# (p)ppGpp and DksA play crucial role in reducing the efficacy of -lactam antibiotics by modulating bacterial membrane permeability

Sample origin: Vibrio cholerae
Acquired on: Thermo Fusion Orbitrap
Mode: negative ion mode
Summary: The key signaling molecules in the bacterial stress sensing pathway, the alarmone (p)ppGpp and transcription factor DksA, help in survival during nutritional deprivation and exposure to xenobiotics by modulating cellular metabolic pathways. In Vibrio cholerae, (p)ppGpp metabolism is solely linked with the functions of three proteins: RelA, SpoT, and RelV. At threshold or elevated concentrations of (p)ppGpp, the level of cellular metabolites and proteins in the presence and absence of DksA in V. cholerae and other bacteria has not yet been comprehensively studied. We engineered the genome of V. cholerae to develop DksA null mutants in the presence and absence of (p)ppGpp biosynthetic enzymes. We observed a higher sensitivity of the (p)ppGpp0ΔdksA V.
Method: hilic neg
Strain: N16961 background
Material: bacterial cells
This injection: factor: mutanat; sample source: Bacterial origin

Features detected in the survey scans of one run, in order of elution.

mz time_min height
837.9560 7.35 1.7e4
666.9432 7.35 1.3e4
100.0095 7.35 1.0e4
140.5737 7.38 6.1e4
194.9887 7.38 4.6e4
838.0442 7.38 4.4e4
575.4952 7.38 4.3e4
567.9857 7.38 3.9e4
729.9752 7.38 3.6e4
884.9570 7.38 3.2e4
579.9666 7.38 3.1e4
606.9704 7.38 2.8e4
907.9793 7.38 2.7e4
140.9934 7.38 2.5e4
304.9605 7.38 2.5e4
182.0128 7.38 2.2e4
913.0392 7.38 2.1e4
528.9673 7.38 1.9e4
140.9644 7.38 1.9e4
223.0520 7.38 1.8e4
546.9622 7.38 1.7e4
480.9904 7.38 1.5e4
450.9802 7.41 5.7e4
821.5048 7.41 5.6e4
594.9898 7.41 5.6e4
854.9983 7.41 5.3e4
802.0151 7.41 5.0e4
803.9633 7.41 4.5e4
577.0101 7.41 4.4e4
751.4822 7.41 4.4e4
925.0199 7.41 4.2e4
784.9743 7.41 3.9e4
866.9786 7.41 3.7e4
878.9604 7.41 3.6e4
528.9851 7.41 3.3e4
761.0137 7.41 3.3e4
628.4778 7.41 3.1e4
682.9738 7.41 2.8e4
141.1199 7.41 2.5e4
872.0371 7.41 2.5e4
609.4890 7.41 2.3e4
140.9474 7.41 2.3e4
650.4915 7.41 2.3e4
430.9691 7.41 2.2e4
222.9892 7.41 2.2e4
830.9493 7.41 2.0e4
518.9675 7.41 1.7e4
658.9759 7.41 1.7e4
654.9615 7.41 1.7e4
140.8326 7.41 1.5e4
141.0647 7.41 1.4e4
141.0549 7.41 1.4e4
599.9625 7.41 1.3e4
141.0670 7.41 1.3e4
533.9928 7.43 5.7e4
127.9964 7.43 5.7e4
661.9697 7.43 5.7e4
743.9738 7.43 5.6e4
780.5032 7.43 5.5e4
947.0323 7.43 5.5e4
920.0468 7.43 5.3e4
895.9989 7.43 5.0e4
710.4810 7.43 4.8e4
687.0075 7.43 4.8e4
809.5240 7.43 4.8e4
843.0169 7.43 4.8e4
688.9735 7.43 4.7e4
813.9954 7.43 4.6e4
703.4727 7.43 4.3e4
884.0180 7.43 4.1e4
879.5477 7.43 3.8e4
942.9990 7.43 3.8e4
792.4840 7.43 3.8e4
912.9523 7.43 3.7e4
553.0117 7.43 3.7e4
897.5296 7.43 3.7e4
825.9758 7.43 3.5e4
773.4955 7.43 3.5e4
364.9610 7.43 3.5e4
645.0167 7.43 3.3e4
720.0116 7.43 3.2e4
673.0282 7.43 3.2e4
960.9642 7.43 3.1e4
82.0031 7.43 3.0e4
831.0355 7.43 2.8e4
676.9934 7.43 2.8e4
587.4762 7.43 2.8e4
994.9552 7.43 2.6e4
691.4920 7.43 2.4e4
846.9805 7.43 2.3e4
565.9689 7.43 2.2e4
966.9609 7.43 2.1e4
691.2094 7.43 2.0e4
897.9468 7.43 2.0e4
636.4936 7.43 1.9e4
398.9879 7.43 1.9e4
867.4801 7.43 1.9e4
288.0083 7.43 1.8e4
617.2246 7.43 1.7e4
755.9543 7.43 1.7e4
822.9841 7.43 1.5e4
822.9617 7.43 1.2e4
828.9901 7.46 5.7e4
895.0192 7.46 5.4e4
664.9841 7.46 5.2e4
140.9178 7.46 5.0e4
705.9856 7.46 4.8e4
620.9679 7.46 4.8e4
721.9597 7.46 4.2e4
717.9664 7.46 4.2e4
881.9734 7.46 3.9e4
446.9820 7.46 3.6e4
306.4456 7.46 3.2e4
623.9827 7.46 3.2e4
651.0088 7.46 3.1e4
635.9628 7.46 3.0e4
303.6108 7.46 3.0e4
814.0192 7.46 2.6e4
512.9870 7.46 2.6e4
610.9887 7.46 2.6e4
141.0696 7.46 2.5e4
385.0084 7.46 2.5e4
141.0530 7.46 2.2e4
794.9666 7.46 2.2e4
141.0567 7.46 2.1e4
860.9387 7.46 2.0e4
445.9882 7.46 2.0e4
141.2012 7.46 1.9e4
222.1376 7.46 1.7e4
140.9744 7.46 1.5e4
712.9635 7.49 3.8e4
576.9520 7.49 3.7e4
942.9417 7.49 3.6e4
606.9994 7.49 3.3e4
658.9551 7.49 3.0e4
688.9449 7.49 2.7e4
740.9584 7.49 2.1e4
504.9711 7.49 1.9e4
84.9905 7.52 2.7e4
468.9459 7.52 1.8e4
232.9656 7.52 1.7e4
264.9710 7.52 1.2e4
344.9584 7.55 5.3e4
466.9540 7.55 2.1e4
238.9682 7.55 2.1e4
548.9572 7.55 1.8e4
720.8930 7.55 8.4e3
360.9709 7.55 6.5e3
240.9921 7.55 5.5e3
142.9959 7.58 4.4e4
134.0471 7.58 3.1e4
302.9478 7.58 2.2e4
384.9510 7.58 1.9e4
524.9385 7.58 1.9e4
222.9369 7.58 1.6e4
100.9855 7.58 1.5e4
74.9617 7.58 1.5e4
118.9516 7.58 1.4e4
402.9170 7.58 1.3e4
566.9229 7.58 1.1e4
564.9311 7.58 1.1e4
484.9198 7.58 1.0e4
248.9397 7.58 9.2e3
120.9486 7.58 7.3e3
76.9587 7.58 5.6e3
134.8660 7.58 5.0e3
157.9941 7.61 5.8e4
220.9447 7.61 2.6e4
376.9637 7.61 2.3e4
458.9668 7.61 1.3e4
500.8940 7.61 1.2e4
622.9159 7.61 1.1e4
482.9281 7.61 9.4e3
548.8998 7.61 8.3e3
418.9484 7.61 7.8e3
278.9034 7.61 6.8e3
540.9700 7.61 5.8e3
646.8771 7.61 5.2e3
125.0430 7.64 4.9e4
94.9249 7.64 2.2e4
442.9355 7.64 1.8e4
400.9249 7.64 1.4e4
418.8909 7.64 1.3e4
298.9318 7.64 9.2e3
387.2754 7.64 9.2e3
286.9165 7.64 7.2e3
196.9001 7.64 7.0e3
540.8868 7.64 6.8e3
580.9050 7.64 6.6e3
394.9042 7.64 6.4e3
332.0592 7.64 6.2e3
384.8937 7.64 6.1e3
360.9065 7.64 6.1e3
171.0063 7.64 5.2e3
360.9324 7.67 3.0e4
320.9140 7.67 1.4e4
582.8971 7.67 8.9e3
466.8966 7.67 7.8e3
556.8606 7.67 7.7e3
458.8836 7.67 7.3e3
376.8805 7.67 7.2e3
229.0120 7.67 6.8e3
420.8885 7.67 6.3e3
302.8904 7.67 6.1e3
622.8330 7.67 5.5e3
574.8273 7.67 5.4e3
540.8294 7.67 5.3e3
322.9112 7.67 5.1e3
680.8746 7.67 4.8e3
259.0226 7.70 3.4e4
238.9108 7.70 2.1e4
458.9094 7.70 1.4e4
143.9913 7.70 1.4e4
540.9126 7.70 9.9e3
474.9408 7.70 9.7e3
416.8989 7.70 8.7e3
396.9089 7.70 8.3e3
498.9019 7.70 8.1e3
276.9499 7.70 5.5e3
596.8792 7.70 5.4e3
492.8236 7.70 5.4e3
454.8677 7.70 5.3e3
134.0471 7.73 4.4e4
336.9453 7.73 1.6e4
78.9589 7.73 1.6e4
338.8853 7.73 9.1e3
598.8714 7.73 8.8e3
630.8193 7.73 6.8e3
356.1036 7.73 6.1e3
518.8655 7.73 6.0e3
274.8874 7.73 6.0e3
572.8344 7.73 5.1e3
362.9116 7.73 5.1e3
314.8980 7.73 4.9e3
638.8065 7.73 4.9e3
296.8746 7.73 4.8e3
278.9293 7.76 4.3e4
236.9186 7.76 2.5e4
294.8773 7.76 9.6e3
434.9223 7.76 8.5e3
220.8873 7.76 8.2e3
400.8675 7.76 7.1e3
580.8477 7.76 6.2e3
498.8446 7.76 5.8e3
134.0175 7.76 5.4e3
362.9305 7.76 5.2e3
312.9009 7.76 4.8e3
318.9218 7.79 1.8e4
352.9192 7.79 1.4e4
254.9421 7.79 1.2e4
450.8963 7.79 8.7e3
240.9080 7.79 8.5e3
135.0310 7.79 6.8e3
112.0402 7.79 4.9e3
92.9278 7.82 3.6e4
294.9605 7.82 1.8e4
532.8419 7.82 1.1e4
516.8678 7.82 1.1e4
556.8865 7.82 9.8e3
280.9274 7.82 7.6e3
257.2399 7.82 5.6e3
112.9991 7.82 5.4e3
159.9922 7.82 4.9e3
89.0242 7.85 5.2e4
436.8624 7.85 7.5e3
328.8748 7.85 7.3e3
312.8435 7.85 6.3e3
482.8706 7.85 5.4e3
143.9784 7.85 5.2e3
336.8937 7.85 4.9e3
214.8713 7.85 4.8e3
101.0242 7.88 4.5e4
134.8945 7.88 3.8e4
473.2184 7.88 2.5e4
314.9058 7.88 1.1e4
180.8400 7.88 9.1e3
154.9281 7.88 7.1e3
556.8032 7.88 6.4e3
372.8644 7.88 6.3e3
354.9166 7.88 5.8e3
280.9086 7.88 5.1e3
474.8001 7.88 5.0e3
238.9167 7.88 4.9e3
338.9889 7.91 3.6e4
98.0246 7.91 1.9e4
336.8880 7.91 1.7e4
334.8958 7.91 1.6e4
290.8613 7.91 9.1e3
296.9528 7.91 6.9e3
214.8663 7.91 6.4e3
590.8017 7.91 5.4e3
330.8720 7.91 5.2e3
434.8647 7.94 1.3e4
191.0197 7.94 8.5e3
474.8574 7.94 7.6e3
654.8637 7.94 6.2e3
588.8087 7.94 5.6e3
352.9971 7.94 5.5e3
426.8518 7.94 5.1e3
108.0211 7.94 4.9e3
177.0920 7.94 4.8e3
254.8848 7.97 3.1e4
264.9136 7.97 6.8e3
614.8453 7.97 6.8e3
143.9154 7.97 6.6e3
514.8757 7.97 6.2e3
314.8407 7.97 5.6e3
470.8414 7.97 5.5e3
147.0297 7.97 5.3e3
154.0621 8.00 1.9e4
225.1861 8.00 8.4e3
392.8544 8.02 7.6e3
230.8976 8.02 6.1e3
158.0821 8.02 5.7e3
214.9495 8.02 5.5e3
572.7771 8.02 5.3e3
89.0242 8.05 4.9e4
376.9063 8.05 2.2e4
115.0035 8.05 1.3e4
374.2451 8.05 1.3e4
230.8403 8.05 1.0e4
510.8599 8.05 5.9e3
346.9284 8.05 4.9e3
212.8741 8.08 9.1e3
318.8644 8.08 8.5e3
375.2754 8.08 6.4e3
180.0877 8.08 5.6e3
310.8513 8.11 1.3e4
215.0099 8.11 6.6e3
534.8395 8.11 6.1e3
568.8186 8.11 5.8e3
412.8178 8.11 5.5e3
125.9000 8.11 5.1e3
228.2051 8.14 1.8e4
510.7947 8.14 5.7e3
392.7970 8.14 5.5e3
194.9058 8.14 5.4e3
494.8861 8.14 5.3e3
120.0565 8.14 5.0e3
486.8155 8.17 5.9e3
382.8864 8.17 5.4e3
108.9018 8.20 3.7e4
416.8413 8.20 6.2e3
146.0457 8.23 2.6e4
269.2488 8.23 8.6e3
144.0664 8.23 7.0e3
129.0192 8.23 6.0e3
256.8821 8.26 1.2e4
272.9135 8.26 7.2e3
132.8677 8.29 1.1e4
178.8404 8.29 1.0e4
410.8203 8.29 7.2e3
111.0086 8.29 5.5e3
608.8374 8.29 5.5e3
352.8619 8.32 2.4e4
194.9466 8.32 1.7e4
452.8364 8.32 8.3e3
412.8828 8.32 7.4e3
378.8855 8.32 7.1e3
135.8946 8.32 5.3e3
380.8894 8.32 4.9e3
108.9018 8.35 4.0e4
408.8283 8.35 9.4e3
388.8384 8.35 7.4e3
131.0824 8.38 3.7e4
213.0857 8.38 4.9e3
474.2218 8.41 8.5e3
428.7917 8.41 8.4e3
229.0596 8.41 5.3e3
476.8628 8.41 5.2e3
220.7929 8.41 4.9e3
434.2663 8.44 1.3e4
180.8400 8.44 1.0e4
176.8433 8.47 1.7e4
241.2174 8.47 1.2e4
135.0310 8.47 7.4e3
134.8647 8.47 6.1e3
89.0242 8.50 5.6e4
134.0471 8.50 3.3e4
83.0249 8.50 2.6e4
161.0454 8.50 1.2e4
205.1598 8.50 6.9e3
243.0754 8.53 3.0e4
227.1014 8.53 2.2e4
221.0280 8.53 5.7e3
219.0309 8.56 1.8e4
246.0499 8.56 8.1e3
230.0759 8.56 6.8e3
588.7511 8.56 5.2e3
203.0569 8.59 1.0e4
271.0816 8.61 7.4e3
247.0371 8.61 5.8e3
255.1077 8.61 5.7e3
382.8864 8.61 5.1e3
135.0311 8.64 7.8e3
157.1233 8.67 3.3e4
98.9667 8.70 5.3e4
130.0508 8.70 5.1e3
426.7942 8.73 8.0e3
370.8907 8.73 7.6e3
